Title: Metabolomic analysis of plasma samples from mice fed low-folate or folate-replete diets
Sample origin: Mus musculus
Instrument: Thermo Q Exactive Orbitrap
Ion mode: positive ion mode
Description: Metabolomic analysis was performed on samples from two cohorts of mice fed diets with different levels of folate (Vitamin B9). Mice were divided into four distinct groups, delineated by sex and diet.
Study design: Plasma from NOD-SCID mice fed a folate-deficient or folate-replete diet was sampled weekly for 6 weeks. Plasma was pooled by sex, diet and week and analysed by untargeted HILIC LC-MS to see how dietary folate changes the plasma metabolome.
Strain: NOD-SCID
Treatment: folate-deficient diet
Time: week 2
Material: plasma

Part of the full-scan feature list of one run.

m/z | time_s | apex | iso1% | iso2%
310.130 | 412 | 1.7e5 | - | -
217.068 | 412 | 1.7e5 | - | -
170.970 | 412 | 1.6e5 | - | -
290.035 | 412 | 1.6e5 | - | -
842.401 | 412 | 1.4e5 | - | -
322.847 | 412 | 1.4e5 | - | -
205.138 | 412 | 1.3e5 | - | -
656.168 | 412 | 1.1e5 | - | -
140.048 | 414 | 8.2e5 | - | -
114.055 | 414 | 7.0e5 | - | -
194.118 | 414 | 3.7e5 | - | -
878.270 | 414 | 3.7e5 | - | -
93.045 | 414 | 2.2e5 | - | -
116.115 | 414 | 1.9e5 | - | -
369.008 | 414 | 1.6e5 | - | -
199.169 | 414 | 1.6e5 | - | -
147.076 | 414 | 1.4e5 | - | -
167.082 | 414 | 1.3e5 | - | -
115.075 | 414 | 1.0e5 | - | -
280.139 | 415 | 8.7e5 | 14 | -
241.998 | 415 | 3.0e5 | - | -
139.006 | 415 | 2.6e5 | - | -
302.121 | 415 | 2.5e5 | - | -
773.586 | 415 | 2.1e5 | - | -
182.102 | 415 | 1.9e5 | - | -
205.118 | 415 | 1.5e5 | - | -
180.077 | 415 | 1.3e5 | - | -
805.553 | 415 | 1.3e5 | - | -
133.086 | 415 | 1.3e5 | - | -
256.129 | 415 | 1.2e5 | - | -
110.071 | 415 | 1.1e5 | - | -
139.068 | 415 | 1.1e5 | - | -
89.618 | 415 | 1.1e5 | - | -
151.097 | 415 | 9.9e4 | - | -
188.128 | 416 | 5.9e5 | - | -
141.054 | 416 | 5.5e5 | - | -
159.076 | 416 | 4.3e5 | - | -
240.095 | 416 | 3.3e5 | - | -
838.627 | 416 | 2.0e5 | - | -
252.049 | 416 | 1.8e5 | - | -
272.151 | 416 | 1.6e5 | - | -
190.098 | 416 | 9.4e4 | - | -
157.097 | 417 | 1.6e5 | - | -
136.062 | 417 | 9.5e4 | - | -
187.058 | 418 | 1.2e6 | - | -
201.087 | 418 | 6.6e5 | - | -
218.114 | 418 | 4.0e5 | - | -
245.077 | 418 | 3.4e5 | - | -
324.845 | 418 | 1.9e5 | - | -
143.082 | 418 | 1.1e5 | - | -
74.024 | 419 | 5.4e5 | - | -
111.055 | 419 | 5.1e5 | - | -
197.129 | 419 | 3.2e5 | - | -
768.656 | 419 | 2.5e5 | - | -
217.155 | 421 | 9.2e5 | - | -
209.056 | 421 | 2.4e5 | - | -
268.062 | 421 | 2.1e5 | - | -
212.174 | 421 | 2.0e5 | - | -
378.085 | 421 | 1.4e5 | - | -
232.118 | 421 | 1.2e5 | - | -
166.072 | 422 | 6.2e5 | - | -
188.103 | 422 | 3.8e5 | - | -
128.954 | 422 | 1.8e5 | - | -
140.118 | 422 | 1.5e5 | - | -
384.221 | 422 | 1.3e5 | - | -
146.081 | 422 | 1.2e5 | - | -
175.090 | 422 | 1.2e5 | - | -
171.138 | 422 | 1.1e5 | - | -
173.117 | 422 | 1.1e5 | - | -
173.137 | 422 | 1.1e5 | - | -
212.087 | 423 | 5.4e5 | - | -
123.040 | 423 | 1.8e5 | - | -
796.523 | 423 | 9.0e4 | - | -
871.133 | 424 | 7.7e5 | - | -
870.416 | 424 | 7.7e5 | - | -
870.990 | 425 | 1.1e6 | - | -
84.081 | 425 | 6.1e5 | - | -
229.118 | 425 | 4.8e5 | - | -
212.106 | 425 | 4.6e5 | - | -
186.160 | 425 | 2.2e5 | - | -
769.658 | 425 | 1.8e5 | - | -
925.346 | 425 | 1.3e5 | - | -
129.102 | 427 | 6.0e5 | - | -
118.081 | 427 | 4.2e5 | - | -
729.368 | 427 | 2.9e5 | - | -
212.178 | 427 | 2.8e5 | - | -
135.143 | 427 | 2.3e5 | - | -
84.620 | 427 | 1.8e5 | - | -
341.174 | 427 | 1.5e5 | - | -
189.123 | 427 | 1.3e5 | - | -
178.107 | 428 | 3.3e5 | - | -
273.048 | 428 | 2.6e5 | - | -
212.109 | 428 | 2.6e5 | - | -
317.111 | 428 | 2.5e5 | - | -
855.127 | 428 | 1.8e5 | - | -
184.108 | 428 | 1.5e5 | - | -
235.092 | 428 | 1.5e5 | - | -
796.584 | 428 | 1.1e5 | - | -
257.074 | 429 | 7.4e5 | - | -
871.276 | 429 | 6.4e5 | - | -
